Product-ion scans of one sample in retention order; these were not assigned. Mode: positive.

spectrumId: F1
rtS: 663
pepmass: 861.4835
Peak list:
123.1207 (23) 135.1158 (29) 243.2090 (21) 339.1527 (136) 340.1610 (23) 341.1526 (28) 357.1632 (1000) 358.0788 (22)
358.1037 (25) 358.1635 (179) 359.1671 (22) 369.3459 (100) 370.3603 (26) 725.5042 (823) 726.5066 (388) 727.5092 (98)
859.6454 (29) 859.6992 (40)
//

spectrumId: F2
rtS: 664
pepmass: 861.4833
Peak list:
121.1023 (23) 135.1232 (38) 147.1202 (57) 149.1367 (22) 215.1809 (23) 226.9489 (33) 339.1061 (27) 339.1540 (129)
340.1393 (25) 357.1614 (1000) 358.1640 (197) 359.1652 (38) 369.3437 (55) 725.3620 (24) 725.5062 (609) 726.5115 (244)
727.5125 (69) 793.5092 (20) 859.6966 (44)
//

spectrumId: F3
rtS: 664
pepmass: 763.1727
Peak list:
167.0561 (95) 168.0523 (30) 169.0557 (41) 225.0405 (86) 226.9554 (43) 227.0465 (30) 239.0898 (43) 240.0936 (43)
241.0950 (44) 283.0549 (31) 299.0570 (175) 300.0578 (125) 301.0558 (100) 302.0553 (30) 335.1814 (47) 355.0577 (26)
356.0625 (36) 359.0210 (55) 360.0269 (69) 361.0161 (86) 362.0287 (39) 416.0186 (49) 417.0306 (49) 430.0852 (34)
431.0831 (31) 505.1044 (26) 703.5271 (56) 763.1725 (1000)
//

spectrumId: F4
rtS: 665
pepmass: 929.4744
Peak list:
161.1340 (29) 226.9518 (43) 273.2458 (23) 339.1194 (36) 339.1508 (53) 357.0881 (32) 357.1627 (608) 358.1629 (140)
359.1679 (23) 366.2483 (21) 369.3457 (66) 704.5123 (22) 725.3155 (54) 725.3892 (74) 725.5029 (1000) 726.3122 (24)
726.5074 (506) 727.4321 (24) 727.5109 (176) 793.4811 (43) 794.4960 (60) 861.3937 (25) 861.4833 (47) 862.5000 (30)
//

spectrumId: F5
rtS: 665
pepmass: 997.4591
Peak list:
161.1248 (25) 184.9938 (23) 229.1661 (24) 339.1522 (56) 357.1623 (559) 358.1676 (155) 359.0512 (21) 369.3440 (62)
370.3465 (33) 372.9010 (25) 416.3548 (25) 437.1990 (22) 686.5452 (28) 703.4788 (21) 725.5024 (1000) 726.1539 (22)
726.3300 (56) 726.5098 (459) 727.3901 (25) 727.5179 (175) 728.5183 (28) 793.4874 (99) 794.4448 (25) 794.5079 (25)
795.4991 (30) 861.4774 (119) 863.5079 (21)
//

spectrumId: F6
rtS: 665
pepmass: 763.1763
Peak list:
147.0676 (21) 149.0526 (42) 167.0587 (102) 168.0593 (37) 225.0461 (54) 226.0428 (22) 227.0297 (23) 239.0967 (93)
240.0934 (57) 241.0891 (36) 287.0048 (25) 299.0618 (148) 300.0611 (87) 301.0585 (118) 302.0618 (37) 355.0572 (33)
356.0626 (24) 357.0707 (26) 359.0249 (68) 360.0323 (56) 361.0226 (88) 416.0284 (28) 417.0326 (33) 431.0888 (45)
505.1057 (23) 506.0960 (22) 704.5234 (21) 763.1762 (1000)
//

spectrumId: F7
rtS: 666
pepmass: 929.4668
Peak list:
147.1285 (47) 226.9534 (48) 233.2219 (30) 261.2598 (23) 357.0416 (24) 357.1639 (767) 358.0947 (27) 358.1651 (125)
359.1350 (23) 359.1698 (31) 369.3174 (29) 370.3443 (34) 703.5340 (27) 725.2639 (24) 725.3354 (41) 725.5057 (1000)
726.3022 (27) 726.5049 (503) 727.5021 (155) 728.5324 (26) 793.4993 (74) 794.4849 (27) 794.5263 (32) 861.4703 (63)
862.4763 (37) 864.6880 (55) 865.6481 (27) 865.7119 (32)
//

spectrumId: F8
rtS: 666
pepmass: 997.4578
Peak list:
147.1183 (34) 158.9652 (31) 198.9568 (30) 226.9516 (41) 305.1689 (28) 339.1394 (50) 357.1663 (425) 358.1736 (106)
359.1593 (26) 369.3574 (38) 370.3466 (35) 627.4290 (27) 685.5107 (27) 725.0993 (30) 725.3026 (26) 725.4088 (142)
725.5094 (1000) 726.5021 (504) 727.4458 (49) 727.5190 (95) 728.5229 (32) 793.4463 (33) 793.4961 (82) 794.5051 (44)
795.4966 (28) 861.4762 (88) 862.4795 (32) 864.6195 (28)
//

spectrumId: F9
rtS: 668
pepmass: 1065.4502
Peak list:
158.9693 (125) 198.9491 (52) 226.9583 (142) 339.1661 (70) 357.1379 (113) 357.1646 (213) 362.9280 (112) 379.1560 (49)
465.9257 (59) 474.9372 (48) 719.7473 (52) 725.5080 (1000) 726.4989 (504) 727.5249 (132) 793.4819 (279) 794.5143 (84)
861.3367 (56) 861.3845 (78) 861.4235 (162) 861.4733 (164) 862.4877 (78) 864.7182 (72) 865.7029 (58) 887.6793 (50)
929.4803 (64)
//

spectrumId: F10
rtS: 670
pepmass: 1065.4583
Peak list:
226.9398 (153) 270.9150 (63) 320.9636 (61) 342.0050 (61) 357.1328 (68) 357.1700 (182) 358.1760 (115) 362.8793 (56)
362.9210 (107) 422.8205 (57) 438.2120 (55) 566.8953 (64) 666.4634 (84) 725.5129 (1000) 726.4221 (132) 726.5092 (418)
727.4734 (105) 727.5164 (251) 793.3828 (58) 793.4623 (94) 861.4131 (78) 861.4815 (173) 862.4761 (65) 864.6943 (89)
929.7473 (67) 1060.8215 (70)
//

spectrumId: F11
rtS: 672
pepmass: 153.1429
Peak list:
96.0910 (129) 125.1066 (48) 137.1116 (68) 153.1422 (1000)
//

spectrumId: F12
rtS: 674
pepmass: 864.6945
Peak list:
97.1077 (36) 121.1113 (66) 133.1043 (36) 147.1208 (85) 200.9551 (73) 215.1853 (42) 226.9451 (118) 243.2053 (42)
294.9455 (36) 326.0179 (35) 339.1482 (101) 357.1653 (499) 357.2109 (54) 358.1656 (162) 362.9350 (34) 371.2168 (52)
542.4897 (43) 666.4823 (47) 725.4498 (89) 725.5058 (313) 726.3347 (44) 726.5159 (224) 727.5135 (71) 739.5278 (44)
739.5743 (58) 798.6061 (40) 861.6710 (41) 864.6923 (1000)
//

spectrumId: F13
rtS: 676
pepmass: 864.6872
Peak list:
158.9594 (46) 200.9338 (33) 200.9567 (55) 218.9260 (35) 226.9517 (282) 270.9757 (44) 339.1273 (32) 339.1548 (44)
357.1634 (504) 358.1563 (107) 359.1721 (37) 369.3663 (43) 371.2122 (34) 404.9034 (33) 484.3239 (33) 520.5253 (31)
725.5137 (218) 726.3865 (43) 726.5165 (159) 726.5707 (42) 727.4976 (56) 727.5663 (60) 739.5718 (37) 797.5982 (43)
861.6929 (37) 862.6067 (33) 862.6861 (63) 864.6925 (1000)
//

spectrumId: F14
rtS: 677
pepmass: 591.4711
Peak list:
106.0825 (27) 106.9683 (29) 123.1056 (24) 135.1243 (25) 161.1421 (28) 175.1536 (38) 200.9512 (24) 205.1894 (44)
223.0434 (46) 223.1318 (1000) 224.0995 (47) 224.1350 (125) 225.1389 (29) 233.2359 (26) 252.9677 (27) 316.1129 (24)
320.9554 (27) 333.2404 (27) 493.2048 (24) 589.4205 (25) 591.4706 (267)
//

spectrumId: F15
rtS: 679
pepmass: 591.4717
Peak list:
107.0881 (24) 109.1068 (27) 163.1512 (20) 223.1321 (1000) 224.1360 (117) 369.3525 (43) 589.3857 (25) 589.4268 (21)
591.4715 (272)
//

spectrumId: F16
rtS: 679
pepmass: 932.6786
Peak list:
158.9436 (51) 158.9662 (337) 218.9171 (44) 223.1354 (48) 226.8977 (58) 226.9514 (1000) 227.9601 (62) 294.9360 (91)
357.1461 (55) 358.1801 (45) 362.9232 (72) 591.4706 (87) 688.5198 (46) 725.4603 (45) 725.5106 (128) 726.5248 (56)
799.6078 (40) 813.6269 (39) 864.4774 (41) 864.5660 (92) 864.6879 (578) 865.6796 (258) 866.6818 (152) 867.7214 (52)
929.7532 (128) 930.2256 (56) 930.7130 (55) 930.7620 (50)
//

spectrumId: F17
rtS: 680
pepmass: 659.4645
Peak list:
105.0737 (51) 201.1785 (48) 206.1851 (53) 214.0020 (46) 223.1317 (1000) 224.1372 (121) 226.9613 (77) 301.9129 (56)
369.3640 (54) 454.9604 (42) 591.2740 (49) 591.3433 (65) 591.4756 (519) 592.4717 (235) 593.4774 (71)
//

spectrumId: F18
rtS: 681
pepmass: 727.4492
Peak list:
135.0070 (62) 146.9851 (65) 147.1202 (72) 161.1309 (76) 175.1554 (66) 223.1336 (1000) 224.1387 (89) 226.9501 (99)
243.2208 (67) 259.2606 (62) 339.1425 (58) 357.1050 (84) 357.1584 (474) 358.1679 (126) 542.4971 (146) 543.5039 (90)
591.3091 (80) 591.3578 (66) 591.4730 (826) 592.4853 (386) 593.4811 (120) 666.5029 (62) 685.3461 (85) 685.4406 (593)
686.3952 (143) 686.4440 (180) 687.4462 (108) 725.5218 (157)
//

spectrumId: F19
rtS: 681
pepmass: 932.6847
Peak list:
158.9666 (415) 223.1357 (28) 224.8834 (27) 226.9533 (1000) 227.9495 (28) 260.8824 (30) 294.9457 (75) 357.1299 (24)
357.1679 (51) 362.9254 (59) 365.1515 (31) 591.4733 (82) 592.4175 (31) 592.4775 (43) 666.4756 (35) 725.5101 (31)
726.5096 (58) 727.5259 (36) 864.5602 (54) 864.6765 (317) 865.3592 (24) 865.6981 (153) 866.5703 (24) 866.6940 (84)
867.7089 (55) 868.6270 (24) 929.2618 (28) 929.6985 (31)
//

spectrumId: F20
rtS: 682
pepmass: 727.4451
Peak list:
97.1116 (52) 146.9784 (51) 162.0992 (44) 175.1180 (51) 184.9832 (40) 223.1328 (1000) 224.1339 (177) 251.0464 (41)
252.9628 (39) 339.1540 (174) 357.1617 (227) 358.1432 (72) 369.3528 (45) 542.4855 (87) 544.4669 (44) 577.2722 (40)
591.4757 (925) 592.4750 (317) 593.4921 (62) 666.3712 (48) 666.4783 (55) 685.4345 (346) 686.4262 (101) 687.4514 (129)
725.5278 (55)
//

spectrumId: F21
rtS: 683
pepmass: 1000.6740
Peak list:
158.9400 (30) 158.9652 (94) 226.9539 (1000) 294.9169 (48) 294.9395 (77) 362.8910 (36) 362.9216 (117) 430.9152 (41)
437.1924 (26) 725.4929 (55) 725.5735 (26) 864.5728 (46) 864.6899 (204) 865.6841 (146) 866.6529 (40) 866.6930 (51)
866.7520 (24) 868.6591 (22) 930.7725 (22)
//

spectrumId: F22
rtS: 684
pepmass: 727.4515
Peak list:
146.9798 (74) 147.1125 (46) 216.9273 (42) 223.1325 (1000) 224.1374 (118) 226.9503 (50) 243.2177 (57) 339.1530 (70)
357.1491 (299) 359.2269 (41) 542.4905 (118) 591.3798 (111) 591.4635 (620) 592.3996 (84) 592.4744 (249) 666.4882 (138)
667.4706 (38) 685.3634 (63) 685.4309 (335) 686.4116 (161) 687.4492 (73) 725.4999 (100)
//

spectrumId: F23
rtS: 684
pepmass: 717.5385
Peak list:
107.0953 (32) 107.9664 (33) 158.9615 (55) 176.0632 (47) 177.0299 (32) 223.1341 (34) 226.9531 (167) 242.9970 (32)
243.9478 (72) 312.0462 (54) 335.1025 (44) 335.1841 (1000) 336.1798 (142) 347.2271 (37) 348.1910 (37) 369.3127 (50)
369.3406 (57) 573.3842 (40) 578.2054 (35) 578.2839 (58) 579.2341 (33) 591.4357 (37) 714.2844 (33) 714.5320 (124)
715.0329 (169) 715.4717 (110) 715.5287 (161) 717.5319 (551)
//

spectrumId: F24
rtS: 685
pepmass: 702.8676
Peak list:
158.9681 (243) 162.0546 (23) 184.0790 (146) 226.9528 (1000) 227.9559 (75) 276.1741 (22) 294.9425 (43) 334.1959 (40)
335.1815 (513) 336.1734 (110) 362.9281 (54) 430.8923 (23)
//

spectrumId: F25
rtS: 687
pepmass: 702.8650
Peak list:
158.9671 (287) 161.0366 (21) 162.0399 (21) 184.0775 (129) 226.9530 (1000) 227.9529 (31) 228.9639 (23) 334.2090 (22)
335.1823 (290) 336.1808 (94) 362.8612 (35) 362.9254 (56) 430.8993 (26)
//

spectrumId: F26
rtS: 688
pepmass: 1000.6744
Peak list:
158.9678 (234) 226.9531 (1000) 227.9608 (78) 294.9258 (70) 299.1142 (72) 339.1541 (57) 344.1865 (59) 362.8635 (63)
362.9295 (133) 371.1997 (54) 430.9076 (104) 431.9115 (66) 474.9260 (92) 506.8813 (54) 592.4862 (66) 634.8556 (53)
725.5278 (57) 864.5545 (62) 864.6958 (598) 865.5255 (83) 865.6006 (170) 865.6982 (462) 866.5621 (56) 866.7047 (181)
867.7062 (123) 929.7554 (102) 957.0540 (51)
//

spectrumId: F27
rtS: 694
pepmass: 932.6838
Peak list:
134.9910 (48) 158.9696 (384) 165.0147 (55) 223.1269 (48) 226.9545 (746) 227.9545 (51) 270.9848 (141) 294.8696 (54)
362.9375 (60) 383.1984 (49) 478.2576 (47) 577.2668 (60) 619.4521 (48) 666.4140 (56) 725.5533 (99) 864.5153 (78)
864.6951 (1000) 865.5791 (77) 865.6967 (511) 866.6494 (112) 866.7010 (174) 868.6219 (50) 930.7333 (52)
//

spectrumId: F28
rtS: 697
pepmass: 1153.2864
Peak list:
203.0178 (50) 223.0648 (52) 226.9511 (291) 270.9857 (55) 294.9282 (55) 338.9681 (58) 355.0702 (74) 362.9240 (44)
372.0978 (42) 373.0888 (42) 404.9024 (67) 406.9501 (43) 430.9019 (61) 474.8997 (39) 474.9349 (61) 498.8966 (44)
566.8613 (52) 608.8572 (42) 746.8710 (84) 811.5736 (39) 863.6943 (42) 865.7524 (42) 882.7269 (44) 883.7030 (52)
1151.0627 (97) 1151.1476 (121) 1151.2838 (1000) 1153.2859 (989)
//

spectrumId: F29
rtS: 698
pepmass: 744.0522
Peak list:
131.1150 (13) 135.0100 (32) 158.9752 (21) 164.9698 (13) 200.9577 (53) 226.9109 (12) 226.9523 (66) 247.0266 (12)
269.9940 (26) 270.9733 (66) 303.0790 (11) 323.2927 (14) 336.8965 (25) 336.9278 (69) 336.9742 (11) 362.9138 (13)
362.9394 (16) 404.9115 (31) 472.9083 (25) 474.9225 (15) 540.8911 (15) 602.3993 (19) 674.5816 (15) 676.6149 (12)
677.6255 (20) 696.0674 (14) 741.5533 (13) 744.0491 (1000)
//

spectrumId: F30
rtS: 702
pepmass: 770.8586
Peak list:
158.9664 (160) 226.9092 (60) 226.9511 (1000) 227.9576 (43) 294.9441 (62) 362.8570 (23) 362.9256 (148) 430.9106 (69)
431.9237 (22)
//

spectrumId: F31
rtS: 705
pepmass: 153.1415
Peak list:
96.0856 (141) 98.0643 (51) 111.0946 (102) 116.0663 (52) 125.1177 (56) 153.1434 (1000)
//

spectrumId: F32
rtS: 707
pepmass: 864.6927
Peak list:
146.9756 (52) 158.9647 (76) 167.0385 (43) 167.0606 (42) 226.9507 (312) 300.0480 (49) 362.9091 (52) 502.8671 (46)
864.6944 (1000)
//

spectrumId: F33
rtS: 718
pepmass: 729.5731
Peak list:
109.1131 (21) 148.1170 (23) 215.1552 (20) 226.9444 (75) 322.9764 (22) 324.8913 (22) 335.1982 (24) 359.2223 (35)
360.1920 (29) 361.0777 (23) 361.1248 (59) 361.2317 (1000) 362.1857 (37) 362.2378 (200) 363.2044 (248) 364.1817 (29)
364.2120 (29) 577.2806 (21) 667.4944 (30) 685.4314 (126) 686.3550 (27) 686.4368 (79) 729.5745 (528)
//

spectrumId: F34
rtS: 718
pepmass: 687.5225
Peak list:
158.9536 (25) 158.9734 (26) 167.0582 (25) 200.9535 (41) 208.9636 (26) 211.0339 (28) 226.9249 (49) 226.9518 (137)
245.2238 (25) 315.1609 (37) 319.1213 (87) 319.1880 (1000) 320.1909 (165) 321.1918 (52) 349.0528 (35) 359.0280 (48)
372.9132 (31) 509.2809 (25) 685.3132 (27) 685.4307 (368) 685.5375 (25) 685.6184 (31) 687.5263 (439)
//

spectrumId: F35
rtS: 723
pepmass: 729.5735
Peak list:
146.9885 (83) 151.1375 (41) 158.9701 (76) 161.1376 (59) 200.9560 (120) 226.9486 (248) 243.9422 (46) 268.9753 (42)
301.2145 (38) 318.9757 (48) 335.2078 (43) 336.9242 (43) 360.1939 (38) 361.2337 (1000) 362.1822 (45) 362.2347 (347)
362.9286 (45) 363.2168 (175) 543.4822 (74) 591.2723 (42) 658.5994 (40) 685.3256 (72) 685.3746 (36) 685.4280 (149)
686.4294 (42) 687.4274 (36) 729.5764 (367)
//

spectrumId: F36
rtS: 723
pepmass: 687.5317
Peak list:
158.9696 (62) 202.9666 (45) 210.0445 (57) 216.9199 (64) 226.9544 (177) 239.0901 (64) 281.1359 (44) 319.1012 (74)
319.1862 (1000) 320.1884 (284) 348.9477 (61) 390.0982 (48) 685.4192 (333) 687.5359 (356)
//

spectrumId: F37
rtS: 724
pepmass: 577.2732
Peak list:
142.9413 (187) 218.9334 (42) 238.9406 (43) 301.1381 (71) 439.1826 (51) 577.2784 (1000)
//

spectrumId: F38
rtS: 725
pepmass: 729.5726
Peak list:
160.9700 (54) 188.9531 (55) 218.9264 (70) 226.9198 (73) 226.9552 (308) 270.9858 (58) 302.9966 (59) 361.2336 (1000)
362.2395 (233) 362.9179 (70) 363.2118 (136) 370.3596 (114) 542.4521 (65) 542.4785 (73) 543.3944 (60) 543.4909 (111)
577.2574 (73) 667.4736 (57) 685.4147 (83) 686.4362 (122) 727.5785 (106) 729.5746 (608)
//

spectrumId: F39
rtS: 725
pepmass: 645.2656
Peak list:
135.0143 (60) 142.9319 (73) 144.9457 (55) 200.9582 (142) 226.9536 (294) 227.9662 (56) 270.9829 (68) 284.0058 (57)
577.1219 (63) 577.2704 (1000) 578.2487 (193) 578.2899 (283) 579.2755 (99) 643.4185 (56)
//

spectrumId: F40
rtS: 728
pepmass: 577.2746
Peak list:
142.8766 (16) 142.9420 (131) 158.9656 (27) 160.9399 (17) 200.9570 (23) 226.9567 (18) 249.1604 (15) 301.1388 (16)
457.3264 (24) 575.2141 (33) 575.2592 (29) 577.2783 (1000)
//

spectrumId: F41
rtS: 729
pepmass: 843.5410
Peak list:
158.9673 (144) 184.0760 (79) 200.9599 (169) 218.9171 (54) 226.9145 (56) 226.9529 (358) 243.9571 (63) 264.2176 (48)
264.2683 (91) 294.9430 (75) 336.8984 (76) 336.9244 (100) 362.9323 (80) 369.8888 (71) 378.9199 (47) 430.9065 (68)
447.9082 (52) 472.9031 (47) 577.2371 (61) 577.2792 (94) 578.2198 (66) 839.1965 (84) 840.2138 (163) 840.5389 (50)
841.0932 (64) 841.2033 (124) 841.5238 (307) 843.5421 (1000)
//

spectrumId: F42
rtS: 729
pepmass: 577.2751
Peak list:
142.9415 (189) 144.9366 (9) 148.0125 (8) 158.9738 (8) 160.9499 (16) 162.0568 (9) 183.9639 (8) 226.9567 (14)
238.9487 (8) 301.1340 (8) 372.1743 (9) 466.9683 (8) 575.2643 (37) 575.3785 (13) 577.2762 (1000)
//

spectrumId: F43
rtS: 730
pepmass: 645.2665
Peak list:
142.9419 (50) 226.9511 (41) 575.2479 (41) 576.2113 (27) 576.2812 (22) 577.2731 (1000) 578.1861 (38) 578.2802 (358)
579.2859 (110) 595.2929 (47)
//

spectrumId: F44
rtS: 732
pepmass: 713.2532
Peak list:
158.9692 (56) 184.0715 (49) 200.9378 (51) 218.9218 (30) 226.8881 (21) 226.9513 (126) 242.9483 (32) 349.1946 (21)
575.1328 (21) 575.2544 (25) 576.2754 (24) 577.2784 (1000) 578.2738 (283) 579.2776 (131) 595.2828 (23) 596.2576 (24)
645.2595 (48) 646.2690 (21) 713.2623 (57)
//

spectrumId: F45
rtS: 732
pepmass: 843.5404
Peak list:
158.9413 (57) 158.9697 (197) 184.0732 (149) 200.9563 (144) 216.9320 (77) 226.9507 (787) 294.9307 (69) 310.9361 (82)
336.9346 (138) 352.8810 (49) 362.9105 (107) 368.8856 (57) 378.9206 (61) 404.9131 (58) 430.9151 (99) 431.9070 (52)
544.2663 (82) 560.2824 (53) 577.2794 (168) 578.2717 (74) 582.8600 (68) 645.2595 (50) 713.2660 (64) 840.1641 (95)
841.1785 (99) 841.2217 (97) 841.5227 (157) 843.5295 (1000)
//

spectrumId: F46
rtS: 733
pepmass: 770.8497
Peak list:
158.9660 (149) 200.9516 (29) 226.9522 (1000) 227.9617 (26) 294.9403 (61) 362.9250 (196) 430.9091 (81) 498.9014 (23)
577.2832 (27)
//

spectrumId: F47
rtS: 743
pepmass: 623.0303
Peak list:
125.9997 (63) 288.9342 (39) 289.9476 (89) 290.9348 (52) 291.9412 (44) 309.9543 (40) 331.9528 (85) 351.9597 (96)
353.9550 (60) 373.9715 (50) 393.9732 (321) 394.9663 (37) 411.9725 (55) 413.9714 (162) 414.9608 (39) 415.9771 (74)
455.9839 (142) 457.9741 (105) 475.9930 (219) 477.8883 (38) 477.9884 (362) 478.9803 (52) 539.9187 (95) 540.0062 (832)
541.0056 (90) 558.0156 (310) 559.0242 (46) 623.0291 (1000)
//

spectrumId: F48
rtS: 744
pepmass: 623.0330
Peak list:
125.9959 (70) 248.9828 (50) 274.9358 (54) 287.9435 (72) 289.9419 (56) 290.9243 (69) 291.9426 (76) 329.9553 (86)
331.9510 (216) 351.9594 (73) 373.9633 (53) 393.9692 (373) 395.9644 (74) 413.9828 (151) 414.9748 (58) 415.9705 (135)
455.9861 (252) 457.9901 (75) 475.9925 (253) 477.9932 (362) 478.9746 (54) 478.9931 (58) 539.8868 (54) 540.0065 (1000)
541.0121 (120) 558.0152 (321) 559.0196 (56) 623.0314 (959)
//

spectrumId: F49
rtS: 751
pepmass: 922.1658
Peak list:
301.1394 (1000) 302.1443 (169) 303.1425 (38) 644.0046 (21)
//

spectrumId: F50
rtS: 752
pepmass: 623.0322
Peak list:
125.9952 (50) 269.9364 (48) 274.9333 (49) 287.9488 (60) 289.9477 (87) 290.9312 (64) 311.9524 (42) 331.9527 (132)
333.9485 (47) 351.9636 (86) 353.9577 (69) 371.9702 (43) 373.9648 (66) 391.9755 (59) 393.9698 (234) 395.9622 (52)
413.9742 (182) 415.9703 (185) 416.9548 (42) 455.9857 (234) 457.9816 (68) 475.9894 (279) 477.9912 (471) 478.9695 (76)
540.0053 (1000) 541.0118 (124) 558.0167 (361) 623.0341 (901)
//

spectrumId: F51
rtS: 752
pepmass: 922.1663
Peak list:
301.0584 (36) 301.1413 (1000) 302.1423 (169) 644.0156 (54)
//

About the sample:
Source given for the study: animalia
Acquired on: maXis
Preparation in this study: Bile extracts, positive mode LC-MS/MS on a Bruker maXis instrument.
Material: bile
Method: positive mode LC-MS/MS, maXis
Dataset: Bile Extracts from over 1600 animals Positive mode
